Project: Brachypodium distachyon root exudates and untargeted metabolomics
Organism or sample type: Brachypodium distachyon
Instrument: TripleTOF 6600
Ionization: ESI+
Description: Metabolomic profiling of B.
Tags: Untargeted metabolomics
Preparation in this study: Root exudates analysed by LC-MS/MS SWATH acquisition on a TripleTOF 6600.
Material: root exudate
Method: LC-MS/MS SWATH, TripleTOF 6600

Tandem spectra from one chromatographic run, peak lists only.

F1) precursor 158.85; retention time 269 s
56.0491 [5%]
56.9648 [6%]
58.0641 [3%]
61.0093 [13%]
62.0169 [3%]
63.9975 [57%]
65.0368 [4%]
70.0644 [7%]
79.0207 [100%]
80.0224 [3%]
81.0159 [4%]
91.0528 [10%]
100.0745 [26%]
119.0471 [3%]
119.9169 [13%]
120.9230 [3%]
137.0586 [3%]
146.9386 [2%]

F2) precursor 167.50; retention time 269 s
56.0489 [51%]
56.9651 [29%]
57.9334 [100%]
70.0654 [30%]
77.0391 [84%]
81.9906 [42%]
85.9718 [48%]
90.0041 [96%]
93.0568 [42%]
95.0484 [84%]
100.0748 [64%]
102.9702 [34%]
119.9161 [50%]
120.9256 [60%]
123.0433 [62%]
124.0475 [37%]
148.9628 [52%]
149.0453 [54%]

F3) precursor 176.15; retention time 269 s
55.0538 [11%]
57.0556 [3%]
58.9857 [2%]
70.0643 [33%]
72.0796 [23%]
79.0193 [2%]
84.0798 [2%]
97.9917 [2%]
101.0023 [100%]
101.9471 [3%]
101.9963 [6%]
114.0882 [2%]
116.0692 [16%]
117.0218 [5%]
118.0445 [2%]
130.0629 [2%]
173.0823 [2%]
174.0014 [2%]

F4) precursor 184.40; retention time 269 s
56.0491 [7%]
70.0639 [12%]
79.0201 [14%]
84.9595 [9%]
91.0534 [20%]
100.0743 [8%]
100.9890 [7%]
102.9691 [15%]
108.0274 [10%]
119.0005 [17%]
119.0474 [12%]
123.0418 [12%]
130.9518 [24%]
136.0729 [12%]
174.0051 [100%]
175.0067 [15%]
178.9997 [7%]
181.9540 [8%]

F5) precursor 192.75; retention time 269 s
55.0543 [5%]
56.0494 [11%]
57.0570 [4%]
70.0648 [23%]
72.0800 [16%]
84.0797 [4%]
86.0597 [5%]
87.0669 [5%]
100.0750 [100%]
101.0787 [4%]
108.0102 [7%]
114.0903 [29%]
119.9187 [4%]
152.0355 [14%]
174.0042 [6%]
175.0062 [6%]
176.0019 [7%]
189.9827 [13%]

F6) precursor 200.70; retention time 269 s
56.0490 [13%]
60.0439 [5%]
70.0647 [44%]
71.0673 [5%]
72.0811 [13%]
100.0749 [98%]
100.9906 [8%]
101.0776 [55%]
102.0913 [9%]
114.0920 [13%]
115.0907 [15%]
116.0689 [10%]
153.0383 [6%]
154.0332 [6%]
179.0004 [5%]
197.0643 [100%]
198.0610 [71%]
199.0680 [5%]

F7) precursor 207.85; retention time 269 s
55.0543 [4%]
60.0435 [4%]
69.0689 [15%]
70.0642 [5%]
72.0798 [11%]
79.0211 [11%]
86.0960 [100%]
100.0739 [11%]
125.9846 [3%]
130.9615 [4%]
132.1004 [9%]
136.0599 [4%]
146.1148 [4%]
159.9867 [5%]
174.0061 [17%]
176.0030 [3%]
188.0156 [3%]
196.0600 [21%]

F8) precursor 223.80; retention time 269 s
69.0686 [12%]
70.0645 [33%]
83.0599 [13%]
84.0420 [26%]
86.0963 [100%]
87.0986 [8%]
100.0735 [11%]
103.0040 [50%]
104.0054 [8%]
112.0495 [65%]
114.0889 [10%]
116.0678 [18%]
146.9937 [21%]
174.0049 [16%]
196.0626 [13%]
218.0286 [8%]
219.0451 [13%]
220.0392 [28%]

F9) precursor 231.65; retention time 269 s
55.0549 [7%]
69.0700 [5%]
70.0646 [24%]
72.0803 [26%]
74.9299 [24%]
76.9267 [5%]
86.0948 [33%]
95.0223 [6%]
100.0754 [45%]
112.0495 [100%]
114.0905 [6%]
116.0687 [9%]
135.0305 [7%]
137.0574 [7%]
152.0555 [14%]
152.9433 [20%]
154.9399 [7%]
196.0563 [13%]

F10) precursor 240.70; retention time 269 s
70.0643 [5%]
84.0432 [5%]
85.9718 [10%]
100.0742 [9%]
112.0495 [9%]
114.0897 [3%]
116.0687 [7%]
148.9614 [80%]
149.9621 [13%]
150.9585 [13%]
152.0351 [3%]
163.9850 [100%]
164.9849 [15%]
165.9824 [19%]
174.0058 [12%]
196.0624 [49%]
218.0311 [56%]
219.0316 [3%]

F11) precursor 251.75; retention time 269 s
70.0638 [5%]
72.0801 [6%]
86.0958 [5%]
100.0741 [18%]
114.0907 [9%]
152.0360 [6%]
159.9886 [4%]
174.0051 [33%]
175.0044 [5%]
176.0029 [5%]
189.9800 [7%]
196.0622 [100%]
197.0642 [7%]
198.0586 [5%]
218.0309 [83%]
219.0320 [18%]
220.0279 [19%]
234.0087 [38%]

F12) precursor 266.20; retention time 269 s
84.0437 [22%]
86.0960 [27%]
100.0739 [21%]
101.9496 [78%]
101.9968 [23%]
117.0205 [86%]
118.0211 [15%]
119.0164 [16%]
130.0485 [55%]
147.0751 [30%]
165.9571 [24%]
173.0092 [17%]
179.9615 [35%]
180.9816 [77%]
181.9800 [14%]
182.9779 [18%]
196.0617 [100%]
218.0323 [14%]

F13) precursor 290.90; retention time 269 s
70.0648 [4%]
100.0748 [14%]
114.0903 [10%]
116.0694 [4%]
136.9656 [15%]
138.9617 [8%]
152.0357 [3%]
174.0053 [7%]
179.0026 [6%]
196.0624 [81%]
197.0638 [7%]
198.0597 [4%]
214.9781 [7%]
216.9754 [3%]
218.0352 [100%]
219.0333 [12%]
220.0285 [14%]
234.0081 [8%]

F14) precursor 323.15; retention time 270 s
98.9830 [6%]
100.0742 [7%]
101.9494 [5%]
114.0894 [6%]
136.0603 [24%]
148.9611 [6%]
152.9436 [9%]
163.9843 [29%]
165.9810 [7%]
179.9616 [16%]
196.0623 [100%]
197.0659 [8%]
218.0309 [27%]
219.0324 [6%]
234.0084 [33%]
241.9977 [8%]
296.0457 [8%]
309.2003 [6%]

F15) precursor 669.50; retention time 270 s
196.0620 [57%]
218.0421 [67%]
234.0174 [100%]
235.0196 [7%]
236.0145 [10%]
255.9984 [11%]
271.9723 [9%]
391.1157 [6%]
413.0869 [77%]
414.0891 [17%]
415.0833 [17%]
429.0652 [33%]
435.0753 [6%]
451.0479 [10%]
467.0215 [6%]
608.1392 [18%]
624.1167 [11%]
646.0997 [8%]

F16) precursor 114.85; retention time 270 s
55.0545 [99%]
56.0496 [21%]
57.0574 [33%]
58.0643 [17%]
62.9898 [56%]
70.0652 [29%]
72.0806 [100%]
73.9746 [22%]
74.9813 [32%]
81.9901 [65%]
82.9920 [15%]
84.9590 [19%]
85.9656 [9%]
90.0047 [9%]
95.0241 [17%]
101.9968 [18%]
102.9682 [13%]
112.0463 [7%]

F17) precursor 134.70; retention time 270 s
50.9723 [28%]
56.0489 [23%]
57.0564 [22%]
58.0642 [7%]
58.9873 [75%]
62.9894 [54%]
65.0117 [15%]
67.0280 [8%]
69.0695 [53%]
73.9741 [8%]
74.9781 [24%]
81.9891 [18%]
82.9914 [26%]
86.0959 [97%]
91.0532 [11%]
92.0225 [25%]
94.0382 [8%]
119.0340 [100%]

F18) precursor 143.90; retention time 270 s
56.0488 [37%]
57.9341 [33%]
58.9871 [27%]
61.0103 [17%]
62.0179 [23%]
62.9888 [90%]
78.0110 [27%]
84.0430 [100%]
84.0777 [20%]
105.8986 [15%]
118.9054 [16%]
119.9135 [15%]
120.9239 [27%]
122.9172 [12%]
130.9462 [12%]
135.9465 [37%]
136.9155 [20%]
137.9416 [10%]

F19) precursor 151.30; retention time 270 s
55.0286 [8%]
56.0478 [5%]
65.0373 [4%]
82.0379 [3%]
84.0432 [6%]
84.9571 [5%]
91.0535 [12%]
102.9691 [4%]
103.9393 [4%]
107.0338 [4%]
108.0272 [4%]
109.0493 [3%]
110.0324 [32%]
119.0469 [5%]
130.9497 [6%]
135.0280 [100%]
136.0288 [5%]
137.0567 [5%]

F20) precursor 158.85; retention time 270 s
56.0490 [7%]
56.9651 [10%]
58.0643 [5%]
61.0103 [14%]
62.0167 [3%]
62.9890 [2%]
63.9971 [59%]
65.0391 [3%]
70.0646 [7%]
79.0202 [100%]
81.0167 [4%]
91.0522 [10%]
100.0749 [29%]
119.0460 [2%]
119.9166 [13%]
120.9217 [4%]
137.0571 [3%]
146.9395 [3%]

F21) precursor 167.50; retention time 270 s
56.0495 [31%]
57.9346 [67%]
59.9285 [24%]
70.0650 [26%]
77.0368 [69%]
84.9579 [25%]
85.9701 [35%]
90.0049 [100%]
91.0530 [39%]
95.0461 [71%]
100.0741 [34%]
101.9993 [24%]
119.0447 [44%]
119.9175 [84%]
120.9223 [41%]
123.0434 [46%]
124.0482 [23%]
148.9600 [39%]

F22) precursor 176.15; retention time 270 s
55.0548 [15%]
56.0475 [2%]
57.0558 [2%]
70.0642 [34%]
71.0676 [2%]
72.0796 [26%]
97.9915 [4%]
98.9789 [2%]
101.0017 [100%]
101.9488 [3%]
101.9987 [7%]
102.9975 [4%]
114.0922 [3%]
116.0691 [18%]
117.0203 [5%]
117.0701 [2%]
128.1067 [2%]
174.0022 [3%]

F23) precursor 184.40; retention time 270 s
70.0651 [12%]
79.0203 [10%]
84.9580 [8%]
91.0541 [25%]
95.0478 [6%]
100.0739 [8%]
102.9681 [13%]
103.9395 [6%]
108.0278 [11%]
119.0007 [16%]
119.0469 [12%]
123.0424 [12%]
130.9518 [18%]
136.0740 [15%]
174.0047 [100%]
175.0061 [12%]
176.0032 [5%]
181.9518 [8%]

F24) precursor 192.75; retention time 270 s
55.0543 [4%]
56.0494 [10%]
57.0569 [4%]
70.0648 [21%]
72.0801 [13%]
84.0798 [5%]
86.0586 [5%]
87.0669 [6%]
100.0748 [100%]
101.0771 [3%]
108.0094 [7%]
114.0899 [27%]
119.9169 [4%]
152.0349 [14%]
174.0041 [5%]
175.0058 [4%]
176.0019 [7%]
189.9823 [13%]

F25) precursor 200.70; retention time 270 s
56.0487 [9%]
57.0552 [5%]
70.0649 [29%]
71.0675 [8%]
72.0803 [8%]
87.0662 [5%]
100.0744 [93%]
100.9884 [6%]
101.0777 [49%]
102.0886 [6%]
114.0905 [14%]
115.0927 [18%]
116.0688 [7%]
153.0409 [7%]
154.0326 [6%]
174.0055 [5%]
197.0650 [100%]
198.0560 [71%]

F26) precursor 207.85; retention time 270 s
56.0486 [4%]
60.0439 [6%]
69.0692 [12%]
70.0646 [6%]
72.0804 [9%]
79.0183 [5%]
86.0955 [100%]
87.0998 [4%]
100.0739 [11%]
108.0275 [3%]
132.0992 [10%]
135.0275 [3%]
136.0590 [6%]
159.9873 [5%]
174.0056 [20%]
175.0068 [3%]
188.0193 [3%]
196.0594 [23%]

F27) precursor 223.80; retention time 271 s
69.0686 [16%]
70.0644 [23%]
79.0200 [8%]
83.0591 [8%]
84.0428 [29%]
86.0958 [100%]
100.0734 [9%]
103.0041 [50%]
105.0035 [8%]
112.0494 [75%]
116.0704 [21%]
146.9942 [16%]
152.0552 [8%]
174.0032 [25%]
196.0575 [17%]
218.0295 [11%]
219.0425 [12%]
220.0358 [50%]

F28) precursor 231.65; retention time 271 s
69.0680 [7%]
70.0648 [21%]
72.0814 [30%]
74.9297 [26%]
86.0952 [40%]
95.0227 [6%]
100.0742 [41%]
112.0488 [100%]
116.0701 [8%]
135.0266 [7%]
137.0553 [7%]
152.0542 [15%]
152.9428 [27%]
154.9391 [6%]
189.9817 [9%]
196.0580 [17%]
218.0275 [6%]
229.1498 [8%]

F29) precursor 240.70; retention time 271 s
70.0650 [5%]
84.0437 [5%]
85.9720 [11%]
100.0752 [10%]
112.0502 [7%]
114.0893 [3%]
116.0693 [5%]
148.9615 [70%]
149.9630 [10%]
150.9579 [13%]
152.0351 [3%]
163.9844 [100%]
164.9846 [14%]
165.9820 [16%]
174.0043 [14%]
196.0620 [51%]
218.0309 [51%]
219.0311 [3%]

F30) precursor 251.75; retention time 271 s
70.0644 [4%]
72.0805 [6%]
86.0955 [6%]
100.0748 [19%]
114.0902 [9%]
152.0345 [7%]
159.9899 [5%]
174.0047 [30%]
175.0053 [6%]
176.0009 [5%]
189.9809 [7%]
196.0617 [100%]
197.0639 [7%]
198.0583 [6%]
218.0307 [83%]
219.0327 [18%]
220.0272 [18%]
234.0078 [46%]

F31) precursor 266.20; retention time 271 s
84.0441 [20%]
86.0957 [24%]
100.0738 [18%]
101.9486 [57%]
101.9964 [20%]
117.0207 [83%]
118.0215 [14%]
118.9455 [14%]
119.0168 [15%]
130.0481 [52%]
147.0737 [28%]
165.9570 [19%]
173.0087 [13%]
179.9619 [33%]
180.9816 [75%]
181.9806 [14%]
182.9781 [19%]
196.0609 [100%]

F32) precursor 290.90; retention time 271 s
70.0638 [4%]
100.0741 [13%]
114.0897 [11%]
116.0691 [4%]
136.9647 [13%]
138.9621 [7%]
152.0343 [3%]
174.0042 [7%]
179.0011 [4%]
196.0622 [81%]
197.0646 [7%]
198.0593 [4%]
214.9801 [6%]
216.9746 [3%]
218.0357 [100%]
219.0340 [15%]
220.0299 [14%]
234.0094 [7%]

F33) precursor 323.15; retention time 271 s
98.9837 [6%]
100.0749 [7%]
101.9487 [5%]
136.0600 [23%]
148.9603 [5%]
152.9430 [8%]
163.9843 [27%]
165.9821 [5%]
179.9618 [15%]
196.0617 [100%]
197.0650 [8%]
198.0586 [5%]
218.0313 [25%]
219.0317 [5%]
234.0076 [32%]
241.9963 [9%]
296.0429 [8%]
309.2029 [6%]

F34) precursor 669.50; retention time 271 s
196.0619 [64%]
218.0422 [71%]
219.0434 [6%]
234.0172 [100%]
235.0192 [7%]
236.0139 [10%]
255.9986 [11%]
271.9722 [8%]
391.1145 [6%]
413.0875 [81%]
414.0891 [17%]
415.0837 [16%]
429.0652 [39%]
435.0746 [6%]
451.0475 [11%]
608.1403 [20%]
624.1171 [11%]
646.0988 [8%]

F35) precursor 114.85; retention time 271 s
55.0546 [100%]
56.0488 [22%]
57.0569 [25%]
58.0654 [16%]
62.9894 [52%]
70.0644 [23%]
72.0804 [97%]
73.9745 [22%]
74.9813 [35%]
78.0123 [9%]
81.9899 [61%]
82.9905 [12%]
84.9587 [20%]
90.0053 [7%]
95.0227 [11%]
101.9955 [17%]
102.9680 [17%]
112.0478 [10%]

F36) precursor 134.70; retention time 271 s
50.9718 [21%]
56.0491 [26%]
57.0561 [21%]
58.9876 [64%]
62.9892 [38%]
65.0132 [9%]
65.0379 [6%]
67.0298 [7%]
69.0694 [65%]
74.9786 [16%]
81.9901 [13%]
82.9915 [28%]
86.0962 [100%]
91.0532 [14%]
92.0236 [19%]
101.9946 [6%]
102.9677 [7%]
119.0340 [91%]

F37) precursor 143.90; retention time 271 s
56.0481 [59%]
57.9354 [50%]
58.9874 [42%]
59.9283 [25%]
61.0096 [14%]
62.0170 [16%]
62.9896 [82%]
78.0133 [18%]
79.0202 [16%]
84.0424 [100%]
84.0803 [27%]
119.9178 [17%]
120.9225 [22%]
122.9175 [14%]
124.0364 [17%]
130.0466 [12%]
130.9494 [14%]
135.9475 [49%]

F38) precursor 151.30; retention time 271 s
55.0283 [5%]
56.0495 [6%]
65.0387 [5%]
72.9369 [3%]
80.0236 [5%]
82.0399 [4%]
84.0435 [5%]
84.9577 [5%]
91.0535 [15%]
102.9685 [4%]
103.9395 [5%]
108.0285 [5%]
109.0494 [3%]
110.0332 [34%]
130.9499 [8%]
135.0290 [100%]
136.0300 [5%]
137.0573 [4%]

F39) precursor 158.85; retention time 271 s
56.0484 [9%]
56.9639 [8%]
58.0641 [4%]
61.0098 [13%]
62.0186 [4%]
63.9976 [60%]
65.0380 [3%]
70.0640 [9%]
79.0209 [100%]
80.0227 [3%]
81.0159 [4%]
91.0526 [10%]
100.0746 [41%]
119.0465 [4%]
119.9166 [17%]
120.9247 [4%]
137.0579 [4%]
146.9392 [4%]

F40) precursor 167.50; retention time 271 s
56.0494 [30%]
57.9342 [62%]
59.9292 [33%]
70.0634 [31%]
77.0385 [100%]
79.0220 [26%]
81.9903 [33%]
82.9918 [32%]
85.9706 [37%]
90.0041 [50%]
91.0514 [27%]
95.0496 [63%]
101.9961 [30%]
119.0453 [40%]
119.9166 [64%]
120.9246 [43%]
123.0405 [54%]
149.0441 [27%]

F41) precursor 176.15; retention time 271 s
55.0540 [10%]
57.0621 [2%]
58.9872 [3%]
60.0528 [2%]
70.0640 [34%]
72.0799 [24%]
79.0190 [2%]
101.0023 [100%]
101.9486 [4%]
101.9954 [7%]
102.9976 [2%]
114.0904 [2%]
116.0690 [15%]
117.0187 [4%]
130.9525 [2%]
163.0713 [3%]
173.0890 [2%]
174.0016 [2%]

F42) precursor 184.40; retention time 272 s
70.0637 [9%]
77.0384 [10%]
79.0200 [12%]
91.0531 [41%]
95.0488 [12%]
100.0737 [8%]
100.9886 [8%]
102.9683 [12%]
108.0274 [11%]
119.0011 [13%]
119.0477 [21%]
123.0425 [21%]
130.9510 [20%]
136.0750 [30%]
174.0047 [100%]
175.0070 [13%]
176.0035 [8%]
181.9529 [9%]

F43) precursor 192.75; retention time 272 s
55.0534 [3%]
56.0491 [10%]
57.0571 [5%]
70.0650 [21%]
72.0805 [12%]
84.0806 [5%]
86.0587 [5%]
87.0669 [5%]
100.0749 [100%]
101.0772 [4%]
108.0102 [7%]
114.0901 [28%]
119.9170 [4%]
152.0356 [13%]
174.0028 [7%]
175.0061 [6%]
176.0009 [6%]
189.9821 [15%]

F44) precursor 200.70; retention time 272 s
56.0491 [12%]
57.0559 [10%]
60.0441 [4%]
70.0645 [32%]
71.0675 [6%]
72.0790 [8%]
84.0843 [6%]
100.0743 [99%]
100.9892 [8%]
101.0773 [48%]
102.0879 [7%]
114.0892 [13%]
115.0923 [18%]
116.0675 [9%]
153.0382 [5%]
154.0315 [6%]
197.0628 [100%]
198.0596 [75%]

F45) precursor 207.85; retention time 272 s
56.0505 [3%]
60.0433 [5%]
69.0690 [19%]
70.0648 [3%]
72.0792 [7%]
79.0197 [4%]
86.0959 [100%]
87.0976 [3%]
100.0749 [9%]
108.0272 [3%]
130.9573 [4%]
132.0994 [10%]
136.0615 [4%]
152.0336 [3%]
159.9882 [4%]
174.0038 [21%]
188.0207 [3%]
196.0619 [16%]

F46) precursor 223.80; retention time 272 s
69.0685 [15%]
70.0652 [27%]
72.0789 [9%]
83.0607 [16%]
84.0433 [18%]
86.0952 [89%]
100.0730 [13%]
103.0041 [100%]
104.0063 [11%]
105.0019 [14%]
112.0493 [53%]
116.0694 [20%]
146.9950 [64%]
147.9967 [10%]
174.0057 [19%]
196.0611 [15%]
219.0423 [27%]
220.0343 [35%]

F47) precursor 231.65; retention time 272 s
55.0546 [9%]
69.0688 [8%]
70.0648 [26%]
72.0804 [27%]
74.9299 [26%]
86.0957 [51%]
100.0747 [50%]
112.0491 [100%]
114.0899 [8%]
116.0682 [8%]
125.0685 [6%]
135.0282 [8%]
137.0576 [10%]
152.0547 [11%]
152.9429 [20%]
154.9385 [8%]
196.0578 [15%]
229.1526 [7%]

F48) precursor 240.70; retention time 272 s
70.0640 [7%]
84.0434 [6%]
85.9715 [14%]
100.0742 [11%]
112.0487 [10%]
114.0896 [4%]
116.0691 [8%]
148.9613 [80%]
149.9617 [13%]
150.9584 [15%]
159.9881 [3%]
163.9841 [100%]
164.9833 [15%]
165.9821 [18%]
174.0042 [17%]
196.0621 [69%]
218.0306 [71%]
219.0314 [3%]

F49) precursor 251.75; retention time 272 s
70.0643 [5%]
72.0803 [6%]
86.0950 [6%]
100.0746 [19%]
114.0898 [8%]
152.0345 [7%]
159.9893 [5%]
174.0053 [32%]
175.0038 [6%]
176.0016 [6%]
189.9810 [7%]
196.0612 [100%]
197.0648 [8%]
198.0570 [5%]
218.0305 [86%]
219.0321 [20%]
220.0276 [19%]
234.0076 [48%]

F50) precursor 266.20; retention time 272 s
84.0432 [20%]
86.0960 [24%]
100.0745 [22%]
101.9488 [55%]
101.9972 [16%]
117.0203 [74%]
118.0225 [13%]
118.9467 [12%]
119.0172 [15%]
130.0472 [56%]
136.0737 [11%]
147.0741 [30%]
165.9597 [17%]
173.0101 [17%]
179.9598 [29%]
180.9814 [69%]
182.9781 [16%]
196.0615 [100%]

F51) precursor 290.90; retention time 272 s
70.0645 [3%]
100.0745 [14%]
114.0895 [11%]
116.0684 [4%]
136.9648 [12%]
138.9625 [6%]
152.0370 [3%]
174.0048 [7%]
179.0024 [5%]
196.0611 [85%]
197.0621 [6%]
198.0576 [4%]
214.9761 [5%]
216.9763 [2%]
218.0353 [100%]
219.0336 [15%]
220.0287 [14%]
234.0082 [6%]

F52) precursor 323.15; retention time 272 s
98.9831 [6%]
100.0744 [7%]
114.0901 [5%]
136.0598 [22%]
148.9595 [4%]
152.9427 [7%]
163.9835 [22%]
165.9801 [4%]
179.9614 [13%]
196.0620 [100%]
197.0640 [8%]
198.0595 [5%]
218.0308 [21%]
220.0291 [4%]
234.0083 [32%]
241.9976 [5%]
296.0455 [6%]
309.1997 [5%]

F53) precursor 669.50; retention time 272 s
196.0623 [67%]
218.0426 [74%]
234.0177 [100%]
235.0191 [7%]
236.0145 [11%]
255.9989 [10%]
271.9727 [8%]
391.1137 [7%]
413.0881 [87%]
414.0901 [18%]
415.0842 [17%]
429.0657 [39%]
435.0742 [6%]
451.0486 [10%]
608.1404 [21%]
609.1435 [6%]
624.1169 [12%]
646.0997 [8%]

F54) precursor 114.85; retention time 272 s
55.0542 [100%]
56.0493 [18%]
57.0571 [31%]
58.0643 [20%]
58.9872 [15%]
62.9895 [65%]
70.0642 [27%]
72.0808 [88%]
73.9747 [19%]
74.9811 [27%]
81.9905 [65%]
82.9930 [17%]
84.9580 [24%]
85.9629 [9%]
95.0230 [10%]
101.9995 [17%]
102.9685 [19%]
112.0485 [7%]

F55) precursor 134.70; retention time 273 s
50.9723 [22%]
56.0490 [29%]
57.0569 [26%]
58.0638 [6%]
58.9878 [62%]
62.9896 [39%]
65.0131 [10%]
65.0384 [6%]
67.0288 [6%]
69.0696 [61%]
74.9769 [18%]
81.9897 [14%]
82.9906 [25%]
86.0961 [100%]
87.1003 [6%]
91.0529 [14%]
92.0236 [15%]
119.0341 [78%]

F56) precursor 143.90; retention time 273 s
56.0485 [31%]
57.9339 [56%]
58.9876 [39%]
59.9296 [14%]
62.0195 [18%]
62.9888 [71%]
78.0131 [27%]
84.0434 [100%]
84.0801 [15%]
94.0283 [14%]
116.9085 [13%]
118.9092 [16%]
119.9175 [17%]
120.9223 [29%]
124.0389 [12%]
130.0471 [12%]
135.9485 [44%]
137.9436 [15%]

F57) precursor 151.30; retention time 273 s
55.0285 [6%]
56.0492 [5%]
65.0373 [4%]
80.0240 [4%]
84.0426 [3%]
84.9575 [5%]
91.0528 [11%]
102.9694 [7%]
103.9405 [4%]
107.0342 [4%]
108.0316 [6%]
110.0329 [33%]
119.0486 [6%]
130.9511 [8%]
134.0458 [3%]
135.0288 [100%]
136.0287 [6%]
137.0578 [7%]

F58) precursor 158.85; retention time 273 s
56.0485 [6%]
56.9643 [9%]
58.0651 [4%]
61.0101 [12%]
62.0186 [3%]
63.9973 [55%]
65.0389 [3%]
70.0654 [10%]
79.0207 [100%]
80.0234 [2%]
81.0156 [4%]
91.0527 [7%]
100.0753 [39%]
119.0484 [2%]
119.9167 [14%]
120.9258 [4%]
137.0587 [3%]
146.9399 [3%]

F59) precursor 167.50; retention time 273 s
56.0493 [16%]
56.9645 [23%]
57.9348 [47%]
77.0371 [100%]
81.9879 [27%]
84.9579 [18%]
85.9650 [43%]
90.0043 [53%]
91.0517 [34%]
95.0476 [63%]
100.0737 [25%]
119.0463 [47%]
119.9165 [41%]
120.9230 [20%]
123.0420 [74%]
124.0439 [17%]
135.9450 [17%]
148.9603 [17%]

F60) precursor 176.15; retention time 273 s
55.0540 [9%]
58.9871 [3%]
70.0642 [36%]
72.0800 [18%]
79.0218 [2%]
97.9932 [2%]
101.0016 [100%]
101.9466 [3%]
101.9963 [6%]
102.9984 [2%]
114.0903 [2%]
116.0692 [14%]
117.0207 [3%]
117.0695 [2%]
119.0462 [2%]
134.9543 [3%]
145.0610 [2%]
174.0080 [3%]

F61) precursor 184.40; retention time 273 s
70.0636 [9%]
77.0385 [12%]
79.0196 [12%]
84.9584 [9%]
91.0535 [49%]
95.0483 [14%]
100.0750 [7%]
100.9907 [6%]
102.9687 [13%]
108.0274 [11%]
119.0008 [14%]
119.0473 [29%]
123.0431 [25%]
130.9513 [21%]
136.0742 [35%]
174.0053 [100%]
175.0060 [10%]
178.9997 [7%]

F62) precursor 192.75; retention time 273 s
56.0496 [11%]
57.0571 [4%]
70.0650 [21%]
72.0803 [11%]
84.0800 [5%]
86.0591 [4%]
87.0664 [6%]
100.0752 [100%]
101.0787 [3%]
108.0101 [7%]
114.0902 [28%]
119.9172 [5%]
134.0246 [3%]
152.0367 [15%]
174.0050 [5%]
175.0056 [6%]
176.0019 [7%]
189.9827 [12%]

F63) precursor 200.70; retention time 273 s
56.0489 [10%]
57.0545 [5%]
60.0433 [4%]
70.0646 [32%]
71.0668 [11%]
72.0791 [8%]
100.0748 [98%]
100.9909 [7%]
101.0784 [57%]
102.0903 [6%]
114.0895 [10%]
115.0923 [14%]
116.0701 [5%]
153.0378 [5%]
154.0320 [4%]
197.0646 [100%]
198.0578 [80%]
199.0610 [5%]

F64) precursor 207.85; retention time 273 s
60.0441 [5%]
69.0687 [11%]
70.0639 [3%]
72.0807 [5%]
79.0199 [6%]
86.0962 [100%]
100.0745 [9%]
114.0907 [2%]
132.0997 [11%]
136.0613 [3%]
144.9691 [2%]
152.0351 [3%]
152.1069 [2%]
159.9872 [4%]
174.0051 [19%]
175.0037 [2%]
188.0201 [2%]
196.0618 [16%]

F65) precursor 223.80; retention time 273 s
69.0683 [12%]
70.0653 [28%]
79.0207 [12%]
83.0582 [7%]
84.0446 [30%]
86.0956 [100%]
87.0977 [8%]
100.0752 [10%]
103.0050 [59%]
104.0049 [9%]
112.0486 [56%]
116.0683 [19%]
146.9928 [33%]
174.0021 [10%]
196.0583 [16%]
218.0313 [13%]
219.0407 [11%]
220.0373 [52%]

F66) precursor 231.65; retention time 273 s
55.0539 [8%]
69.0696 [12%]
70.0648 [28%]
72.0797 [32%]
74.9293 [32%]
86.0953 [46%]
100.0747 [64%]
112.0488 [100%]
114.0879 [13%]
116.0690 [11%]
135.0278 [10%]
137.0569 [9%]
152.0569 [28%]
152.9413 [26%]
154.9386 [7%]
189.9826 [11%]
196.0604 [19%]
229.1505 [9%]

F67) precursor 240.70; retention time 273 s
70.0640 [7%]
84.0430 [6%]
85.9718 [13%]
100.0740 [14%]
112.0493 [10%]
116.0691 [8%]
148.9613 [80%]
149.9615 [12%]
150.9580 [17%]
152.0351 [4%]
159.9895 [4%]
163.9843 [100%]
164.9857 [15%]
165.9821 [23%]
174.0058 [20%]
196.0615 [80%]
218.0314 [84%]
219.0322 [5%]

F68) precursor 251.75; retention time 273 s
70.0648 [5%]
72.0803 [5%]
86.0955 [6%]
100.0749 [20%]
114.0893 [9%]
152.0360 [7%]
159.9902 [5%]
174.0059 [31%]
175.0071 [7%]
176.0004 [7%]
189.9837 [7%]
196.0621 [100%]
197.0636 [9%]
198.0587 [4%]
218.0316 [87%]
219.0326 [19%]
220.0276 [19%]
234.0082 [44%]

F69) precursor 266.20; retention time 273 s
84.0431 [23%]
86.0953 [23%]
100.0750 [20%]
101.9489 [52%]
101.9960 [17%]
117.0201 [69%]
118.0210 [10%]
119.0170 [10%]
130.0485 [59%]
136.0744 [14%]
147.0739 [29%]
165.9579 [17%]
173.0091 [9%]
179.9618 [28%]
180.9810 [61%]
181.9820 [11%]
182.9763 [17%]
196.0614 [100%]

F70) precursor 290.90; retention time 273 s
70.0648 [4%]
100.0749 [15%]
114.0900 [12%]
116.0691 [3%]
136.9658 [10%]
138.9625 [6%]
152.0373 [3%]
174.0053 [7%]
179.0030 [4%]
196.0621 [89%]
197.0636 [6%]
198.0590 [5%]
214.9776 [4%]
216.9743 [2%]
218.0358 [100%]
219.0332 [15%]
220.0299 [13%]
234.0065 [6%]

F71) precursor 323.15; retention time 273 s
86.0958 [3%]
98.9831 [5%]
100.0747 [7%]
101.9488 [4%]
114.0893 [4%]
136.0602 [18%]
148.9604 [5%]
152.9431 [6%]
163.9849 [18%]
179.9612 [11%]
196.0620 [100%]
197.0639 [7%]
198.0588 [5%]
218.0312 [19%]
234.0076 [29%]
241.9965 [5%]
296.0433 [6%]
309.2000 [5%]

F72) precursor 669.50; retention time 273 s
196.0627 [71%]
218.0432 [79%]
234.0183 [100%]
235.0189 [7%]
236.0145 [10%]
255.9986 [9%]
271.9734 [7%]
391.1149 [8%]
413.0888 [88%]
414.0912 [19%]
415.0858 [18%]
429.0665 [40%]
435.0758 [6%]
451.0481 [10%]
608.1409 [23%]
610.1375 [6%]
624.1191 [13%]
646.1000 [8%]

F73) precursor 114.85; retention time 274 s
55.0542 [100%]
56.0489 [18%]
57.0566 [32%]
58.0644 [21%]
58.9865 [8%]
62.9892 [68%]
70.0638 [38%]
72.0805 [92%]
73.9747 [30%]
74.9814 [36%]
81.9896 [69%]
82.9900 [20%]
84.9580 [24%]
85.9659 [11%]
90.0056 [12%]
95.0225 [11%]
101.9976 [23%]
102.9690 [26%]

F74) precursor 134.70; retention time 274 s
50.9721 [21%]
56.0488 [26%]
57.0573 [31%]
58.0638 [6%]
58.9875 [60%]
62.9894 [42%]
65.0132 [8%]
65.0373 [7%]
67.0283 [6%]
69.0697 [72%]
74.9788 [20%]
81.9897 [18%]
82.9907 [28%]
84.9586 [7%]
86.0955 [100%]
91.0531 [16%]
92.0228 [18%]
119.0338 [78%]
